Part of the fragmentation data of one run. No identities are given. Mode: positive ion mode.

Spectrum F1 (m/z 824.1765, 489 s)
peak 146.983 / 2; peak 184.074 / 4; peak 600.615 / 2; peak 640.593 / 84; peak 641.605 / 24; peak 764.593 / 100; peak 765.598 / 40; peak 824.170 / 20

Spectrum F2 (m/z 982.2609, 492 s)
peak 223.064 / 1; peak 266.999 / 1; peak 281.051 / 4; peak 297.081 / 1; peak 341.017 / 4; peak 355.070 / 13; peak 371.101 / 16; peak 415.038 / 1; peak 429.089 / 7; peak 445.118 / 11; peak 503.109 / 2; peak 519.138 / 2; peak 595.135 / 1; peak 982.257 / 100

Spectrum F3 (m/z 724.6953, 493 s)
peak 59.062 / 5; peak 165.090 / 2; peak 283.281 / 4; peak 495.263 / 3; peak 496.266 / 6; peak 552.340 / 9; peak 607.367 / 3; peak 608.394 / 11; peak 663.456 / 8; peak 664.456 / 100; peak 689.554 / 2; peak 689.604 / 2; peak 707.490 / 4; peak 724.693 / 71

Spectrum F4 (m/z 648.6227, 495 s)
peak 252.281 / 2; peak 264.273 / 3; peak 266.285 / 4; peak 284.296 / 4; peak 612.608 / 2; peak 630.620 / 59; peak 631.587 / 2; peak 648.628 / 100

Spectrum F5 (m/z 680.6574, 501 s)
peak 439.204 / 3; peak 495.266 / 15; peak 551.328 / 18; peak 607.390 / 28; peak 663.453 / 100; peak 680.665 / 7

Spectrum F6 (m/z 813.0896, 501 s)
peak 184.074 / 2; peak 252.267 / 2; peak 264.268 / 25; peak 282.281 / 2; peak 614.621 / 11; peak 616.640 / 3; peak 632.633 / 47; peak 650.645 / 7; peak 794.688 / 100; peak 795.690 / 5

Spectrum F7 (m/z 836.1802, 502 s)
peak 184.073 / 3; peak 615.615 / 3; peak 632.644 / 4; peak 633.644 / 3; peak 652.603 / 5; peak 654.618 / 3; peak 695.621 / 3; peak 776.591 / 9; peak 778.618 / 3; peak 806.630 / 3; peak 833.637 / 2; peak 834.590 / 3; peak 834.669 / 8; peak 836.177 / 100

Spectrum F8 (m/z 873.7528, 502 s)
peak 184.073 / 13; peak 815.699 / 100; peak 873.749 / 25

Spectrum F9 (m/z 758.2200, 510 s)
peak 147.065 / 2; peak 184.072 / 2; peak 207.031 / 1; peak 221.084 / 4; peak 281.051 / 20; peak 295.103 / 1; peak 326.968 / 2; peak 341.017 / 9; peak 355.071 / 7; peak 415.037 / 7; peak 429.089 / 12; peak 503.108 / 17; peak 741.195 / 1; peak 758.220 / 100

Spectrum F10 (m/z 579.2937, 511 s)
peak 301.141 / 100; peak 579.294 / 19

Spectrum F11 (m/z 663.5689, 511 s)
peak 277.217 / 2; peak 278.284 / 3; peak 279.286 / 2; peak 295.227 / 6; peak 327.075 / 2; peak 369.349 / 25; peak 383.137 / 7; peak 439.204 / 23; peak 477.440 / 2; peak 495.266 / 81; peak 551.323 / 78; peak 607.390 / 100; peak 645.634 / 12; peak 663.571 / 28

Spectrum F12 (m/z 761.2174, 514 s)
peak 184.070 / 12; peak 185.077 / 2; peak 222.077 / 2; peak 281.053 / 5; peak 282.050 / 3; peak 284.044 / 2; peak 341.017 / 3; peak 342.028 / 3; peak 431.078 / 3; peak 432.092 / 3; peak 504.105 / 2; peak 505.118 / 5; peak 506.102 / 4; peak 761.220 / 100

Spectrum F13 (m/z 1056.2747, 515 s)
peak 223.061 / 1; peak 267.002 / 1; peak 281.051 / 3; peak 297.080 / 1; peak 341.015 / 3; peak 355.069 / 12; peak 371.102 / 12; peak 429.088 / 6; peak 445.120 / 9; peak 503.109 / 1; peak 519.141 / 2; peak 996.524 / 1; peak 1052.912 / 1; peak 1056.275 / 100

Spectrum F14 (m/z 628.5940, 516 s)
peak 313.267 / 2; peak 327.288 / 7; peak 341.304 / 7; peak 355.280 / 2; peak 383.327 / 3; peak 411.343 / 7; peak 439.378 / 2; peak 467.404 / 3; peak 593.553 / 67; peak 611.357 / 2; peak 611.462 / 4; peak 611.543 / 2; peak 626.602 / 3; peak 628.599 / 100

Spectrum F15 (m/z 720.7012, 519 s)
peak 59.061 / 5; peak 184.076 / 5; peak 253.256 / 2; peak 369.351 / 24; peak 579.533 / 62; peak 619.602 / 2; peak 644.628 / 3; peak 661.554 / 3; peak 702.566 / 2; peak 702.674 / 3; peak 703.554 / 5; peak 703.579 / 7; peak 703.656 / 5; peak 720.695 / 100

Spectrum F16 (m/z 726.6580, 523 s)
peak 88.114 / 19; peak 357.204 / 14; peak 358.208 / 10; peak 369.353 / 11; peak 370.357 / 11; peak 371.356 / 7; peak 446.370 / 7; peak 495.444 / 8; peak 523.477 / 15; peak 666.468 / 6; peak 667.485 / 11; peak 685.433 / 100; peak 685.577 / 9; peak 691.616 / 10

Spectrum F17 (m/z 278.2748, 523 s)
peak 98.976 / 23; peak 121.031 / 3; peak 149.022 / 100; peak 158.013 / 51; peak 205.086 / 37; peak 218.031 / 6; peak 218.036 / 4; peak 218.075 / 4; peak 218.086 / 2; peak 243.121 / 10; peak 261.155 / 3; peak 261.243 / 21

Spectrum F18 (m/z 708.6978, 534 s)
peak 59.063 / 15; peak 264.271 / 1; peak 409.332 / 4; peak 411.346 / 12; peak 435.346 / 10; peak 437.363 / 1; peak 463.376 / 1; peak 491.408 / 1; peak 547.471 / 1; peak 575.497 / 10; peak 603.531 / 2; peak 632.632 / 6; peak 650.644 / 1; peak 708.694 / 100

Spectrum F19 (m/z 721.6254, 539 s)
peak 59.062 / 91; peak 88.113 / 67; peak 369.348 / 28; peak 370.353 / 25; peak 397.274 / 100; peak 451.224 / 9; peak 580.526 / 11; peak 580.544 / 13; peak 634.654 / 30; peak 686.597 / 8; peak 686.645 / 14; peak 704.557 / 11; peak 704.731 / 9; peak 719.249 / 8

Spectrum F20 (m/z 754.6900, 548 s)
peak 88.114 / 10; peak 89.117 / 1; peak 184.071 / 1; peak 369.355 / 2; peak 481.378 / 1; peak 523.467 / 8; peak 551.504 / 26; peak 710.566 / 2; peak 710.648 / 1; peak 719.605 / 2; peak 719.629 / 1; peak 736.671 / 1; peak 737.619 / 3; peak 754.679 / 100

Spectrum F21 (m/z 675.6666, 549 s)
peak 360.352 / 23; peak 640.626 / 100; peak 658.639 / 4; peak 675.664 / 12

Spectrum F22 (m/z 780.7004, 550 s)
peak 88.114 / 17; peak 102.128 / 6; peak 184.073 / 9; peak 475.330 / 6; peak 495.438 / 5; peak 521.458 / 8; peak 523.473 / 8; peak 549.486 / 52; peak 577.518 / 100; peak 597.479 / 22; peak 712.580 / 5; peak 721.471 / 30; peak 745.623 / 37; peak 763.645 / 12

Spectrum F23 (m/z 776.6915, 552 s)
peak 88.113 / 83; peak 119.028 / 13; peak 360.355 / 26; peak 369.344 / 19; peak 549.481 / 13; peak 575.488 / 14; peak 577.520 / 86; peak 640.628 / 100; peak 675.672 / 15; peak 716.454 / 13; peak 716.577 / 28; peak 740.621 / 11; peak 759.630 / 11; peak 759.700 / 13

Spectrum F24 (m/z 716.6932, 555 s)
peak 59.061 / 13; peak 282.272 / 1; peak 699.593 / 3; peak 699.623 / 1; peak 716.686 / 100

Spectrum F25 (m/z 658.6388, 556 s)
peak 360.353 / 11; peak 369.351 / 7; peak 640.631 / 100; peak 658.646 / 59

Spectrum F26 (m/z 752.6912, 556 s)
peak 88.113 / 24; peak 369.346 / 3; peak 392.296 / 1; peak 611.535 / 3; peak 685.670 / 1; peak 699.687 / 1; peak 711.400 / 2; peak 734.660 / 1; peak 734.741 / 1; peak 752.690 / 100

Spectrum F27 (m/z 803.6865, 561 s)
peak 59.063 / 4; peak 184.071 / 2; peak 413.264 / 48; peak 597.482 / 2; peak 743.453 / 2; peak 743.618 / 1; peak 785.750 / 2; peak 803.679 / 100

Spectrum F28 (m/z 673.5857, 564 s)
peak 135.116 / 3; peak 147.117 / 3; peak 149.134 / 2; peak 161.134 / 3; peak 175.147 / 3; peak 219.212 / 2; peak 233.233 / 2; peak 243.205 / 2; peak 247.244 / 4; peak 287.273 / 3; peak 305.253 / 12; peak 367.336 / 15; peak 369.352 / 100; peak 655.663 / 5

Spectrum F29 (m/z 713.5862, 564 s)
peak 439.378 / 35; peak 440.382 / 56; peak 467.411 / 29; peak 468.413 / 54; peak 495.441 / 42; peak 496.445 / 100; peak 523.473 / 7; peak 524.475 / 21

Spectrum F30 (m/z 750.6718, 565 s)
peak 88.113 / 25; peak 451.377 / 3; peak 453.394 / 7; peak 477.396 / 6; peak 479.404 / 1; peak 491.410 / 3; peak 493.428 / 2; peak 505.427 / 1; peak 549.486 / 3; peak 561.488 / 3; peak 563.500 / 1; peak 575.504 / 5; peak 589.518 / 1; peak 750.669 / 100

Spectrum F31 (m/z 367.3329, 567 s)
peak 88.113 / 100; peak 89.117 / 32; peak 322.311 / 6

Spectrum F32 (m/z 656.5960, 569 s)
peak 161.133 / 4; peak 175.148 / 3; peak 271.225 / 7; peak 309.053 / 6; peak 369.351 / 100; peak 383.310 / 4; peak 439.375 / 12; peak 467.397 / 4; peak 549.296 / 3; peak 591.369 / 5; peak 591.401 / 5; peak 621.589 / 3; peak 639.460 / 5; peak 639.575 / 12

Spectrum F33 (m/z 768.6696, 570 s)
peak 151.077 / 3; peak 184.073 / 7; peak 469.400 / 3; peak 494.436 / 3; peak 496.447 / 3; peak 522.446 / 3; peak 551.475 / 4; peak 579.529 / 3; peak 627.498 / 3; peak 627.537 / 4; peak 669.560 / 3; peak 750.707 / 3; peak 751.636 / 10; peak 768.674 / 100

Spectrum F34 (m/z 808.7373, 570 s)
peak 88.113 / 24; peak 184.070 / 13; peak 495.432 / 3; peak 521.456 / 4; peak 523.472 / 12; peak 535.439 / 3; peak 549.488 / 17; peak 551.505 / 7; peak 577.517 / 100; peak 603.528 / 3; peak 605.554 / 3; peak 625.510 / 10; peak 749.512 / 16; peak 791.664 / 6

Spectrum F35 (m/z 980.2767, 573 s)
peak 147.065 / 1; peak 207.031 / 1; peak 221.084 / 4; peak 281.051 / 9; peak 295.103 / 2; peak 341.018 / 4; peak 355.070 / 10; peak 369.121 / 1; peak 415.036 / 3; peak 429.089 / 16; peak 503.108 / 13; peak 963.244 / 3; peak 977.150 / 1; peak 980.276 / 100

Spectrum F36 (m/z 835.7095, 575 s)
peak 88.114 / 2; peak 523.474 / 15; peak 524.474 / 25; peak 550.492 / 4; peak 562.467 / 1; peak 576.512 / 5; peak 577.510 / 2; peak 578.520 / 5; peak 604.540 / 4; peak 652.617 / 2; peak 776.606 / 6; peak 800.707 / 1; peak 818.698 / 9; peak 835.716 / 100

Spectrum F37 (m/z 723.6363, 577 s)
peak 59.063 / 2; peak 495.257 / 1; peak 551.315 / 1; peak 607.394 / 3; peak 663.454 / 14; peak 706.500 / 1; peak 706.701 / 1; peak 721.302 / 1; peak 723.628 / 100

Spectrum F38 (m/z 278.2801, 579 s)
peak 98.975 / 29; peak 121.034 / 10; peak 149.023 / 70; peak 158.012 / 100; peak 182.960 / 2; peak 205.079 / 5; peak 205.094 / 12; peak 218.025 / 13; peak 218.063 / 9; peak 218.072 / 11; peak 243.089 / 2; peak 243.119 / 19; peak 261.246 / 24

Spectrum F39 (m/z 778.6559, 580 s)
peak 479.409 / 52; peak 481.425 / 100; peak 493.423 / 26; peak 505.422 / 42; peak 507.440 / 29; peak 519.440 / 69; peak 533.453 / 22; peak 535.469 / 14; peak 547.470 / 18; peak 561.485 / 71; peak 575.500 / 30; peak 589.517 / 19; peak 603.534 / 12; peak 743.617 / 46

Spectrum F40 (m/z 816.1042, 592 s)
peak 124.999 / 5; peak 184.073 / 100; peak 495.429 / 8; peak 537.482 / 6; peak 577.500 / 23; peak 797.690 / 3

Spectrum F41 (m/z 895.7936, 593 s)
peak 573.488 / 39; peak 574.492 / 68; peak 576.507 / 19; peak 595.473 / 13; peak 596.475 / 25; peak 597.488 / 38; peak 598.491 / 73; peak 599.504 / 33; peak 600.507 / 64; peak 601.519 / 12; peak 602.521 / 24; peak 624.507 / 25; peak 860.716 / 11; peak 878.732 / 100

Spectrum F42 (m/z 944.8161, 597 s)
peak 269.226 / 6; peak 287.236 / 6; peak 337.271 / 10; peak 339.288 / 12; peak 597.485 / 9; peak 599.500 / 50; peak 621.486 / 5; peak 623.502 / 100; peak 625.516 / 51; peak 645.484 / 17; peak 647.499 / 19; peak 649.517 / 10; peak 671.501 / 6; peak 927.742 / 42

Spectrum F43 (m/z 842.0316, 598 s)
peak 88.114 / 13; peak 89.118 / 13; peak 237.235 / 22; peak 239.244 / 29; peak 519.458 / 98; peak 523.458 / 49; peak 523.479 / 22; peak 545.445 / 28; peak 545.475 / 100; peak 547.465 / 67; peak 561.590 / 45; peak 573.491 / 34; peak 577.507 / 11

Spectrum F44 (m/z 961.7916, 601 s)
peak 59.062 / 4; peak 599.502 / 1; peak 876.712 / 11; peak 901.725 / 13; peak 903.736 / 7; peak 926.780 / 1; peak 944.805 / 1; peak 961.800 / 100

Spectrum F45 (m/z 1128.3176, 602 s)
peak 207.031 / 1; peak 221.084 / 3; peak 281.051 / 4; peak 295.103 / 2; peak 341.018 / 2; peak 355.070 / 11; peak 369.124 / 1; peak 415.037 / 1; peak 429.089 / 12; peak 503.108 / 4; peak 577.129 / 1; peak 651.146 / 1; peak 1111.287 / 4; peak 1128.316 / 100

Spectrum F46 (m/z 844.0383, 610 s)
peak 184.075 / 52; peak 522.468 / 18; peak 547.467 / 54; peak 561.497 / 100; peak 811.724 / 87

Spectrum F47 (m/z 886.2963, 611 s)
peak 264.269 / 3; peak 563.495 / 4; peak 564.504 / 7; peak 580.829 / 4; peak 581.835 / 52; peak 582.837 / 5; peak 589.518 / 5; peak 612.879 / 4; peak 613.889 / 26; peak 867.837 / 23; peak 868.739 / 4; peak 868.779 / 2; peak 877.727 / 9; peak 886.296 / 100

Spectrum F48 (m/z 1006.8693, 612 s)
peak 102.128 / 13; peak 126.110 / 1; peak 599.498 / 1; peak 601.521 / 7; peak 602.530 / 4; peak 604.517 / 1; peak 639.496 / 1; peak 682.439 / 2; peak 905.748 / 1; peak 946.684 / 1; peak 1006.874 / 100

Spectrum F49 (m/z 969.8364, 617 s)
peak 88.113 / 100; peak 89.072 / 4; peak 89.117 / 10; peak 577.517 / 9; peak 578.522 / 6; peak 903.742 / 6; peak 952.795 / 7; peak 952.841 / 4

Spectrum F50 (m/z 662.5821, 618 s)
peak 135.117 / 3; peak 147.122 / 4; peak 161.137 / 3; peak 189.165 / 5; peak 243.203 / 3; peak 247.242 / 2; peak 259.244 / 4; peak 287.272 / 4; peak 365.321 / 11; peak 367.320 / 3; peak 367.332 / 8; peak 369.351 / 100; peak 645.535 / 3; peak 662.587 / 49

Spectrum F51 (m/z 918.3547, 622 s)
peak 611.932 / 2; peak 612.884 / 29; peak 613.889 / 100; peak 614.897 / 31; peak 615.895 / 2; peak 915.418 / 2; peak 918.349 / 81

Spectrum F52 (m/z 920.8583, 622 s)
peak 88.113 / 7; peak 613.890 / 30; peak 614.894 / 85; peak 615.897 / 100; peak 616.900 / 11; peak 920.854 / 72

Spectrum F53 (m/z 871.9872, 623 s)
peak 265.273 / 28; peak 550.508 / 47; peak 573.464 / 62; peak 574.471 / 45; peak 574.501 / 100; peak 575.509 / 62; peak 576.499 / 45; peak 588.585 / 42; peak 598.474 / 48; peak 598.498 / 28; peak 614.638 / 29; peak 784.577 / 32; peak 854.710 / 51; peak 854.735 / 58

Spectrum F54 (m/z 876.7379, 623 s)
peak 263.237 / 5; peak 575.503 / 40; peak 576.507 / 88; peak 577.511 / 99; peak 578.521 / 85; peak 579.525 / 84; peak 601.520 / 35; peak 602.522 / 92; peak 603.526 / 100; peak 604.539 / 10; peak 605.541 / 13; peak 841.757 / 7; peak 859.767 / 40; peak 873.988 / 5

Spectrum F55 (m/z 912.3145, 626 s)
peak 591.534 / 4; peak 606.840 / 1; peak 607.850 / 19; peak 608.859 / 21; peak 609.866 / 20; peak 610.872 / 13; peak 611.875 / 10; peak 612.883 / 6; peak 613.891 / 3; peak 625.517 / 1; peak 894.864 / 4; peak 895.783 / 1; peak 905.749 / 2; peak 912.315 / 100

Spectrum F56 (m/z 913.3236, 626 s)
peak 264.269 / 1; peak 591.534 / 2; peak 592.536 / 1; peak 607.852 / 2; peak 608.860 / 19; peak 609.865 / 25; peak 610.873 / 20; peak 611.878 / 12; peak 612.884 / 9; peak 613.891 / 3; peak 614.621 / 1; peak 894.866 / 7; peak 895.858 / 1; peak 913.323 / 100

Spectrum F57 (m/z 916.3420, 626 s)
peak 610.871 / 6; peak 611.878 / 52; peak 612.885 / 48; peak 613.891 / 21; peak 614.889 / 3; peak 916.338 / 100

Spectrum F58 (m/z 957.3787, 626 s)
peak 59.063 / 5; peak 611.887 / 5; peak 612.890 / 7; peak 627.517 / 2; peak 673.553 / 2; peak 674.532 / 2; peak 954.750 / 3; peak 957.366 / 100

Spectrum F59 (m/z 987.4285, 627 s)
peak 88.113 / 10; peak 905.755 / 31; peak 929.732 / 1; peak 987.416 / 100

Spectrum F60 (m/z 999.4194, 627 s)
peak 102.128 / 15; peak 677.577 / 5; peak 678.536 / 8; peak 678.575 / 8; peak 717.504 / 6; peak 874.769 / 6; peak 894.886 / 8; peak 905.762 / 14; peak 912.870 / 8; peak 931.751 / 14; peak 931.791 / 5; peak 939.741 / 11; peak 982.646 / 7; peak 999.420 / 100

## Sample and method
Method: positive mode
Run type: pooled QC
Project: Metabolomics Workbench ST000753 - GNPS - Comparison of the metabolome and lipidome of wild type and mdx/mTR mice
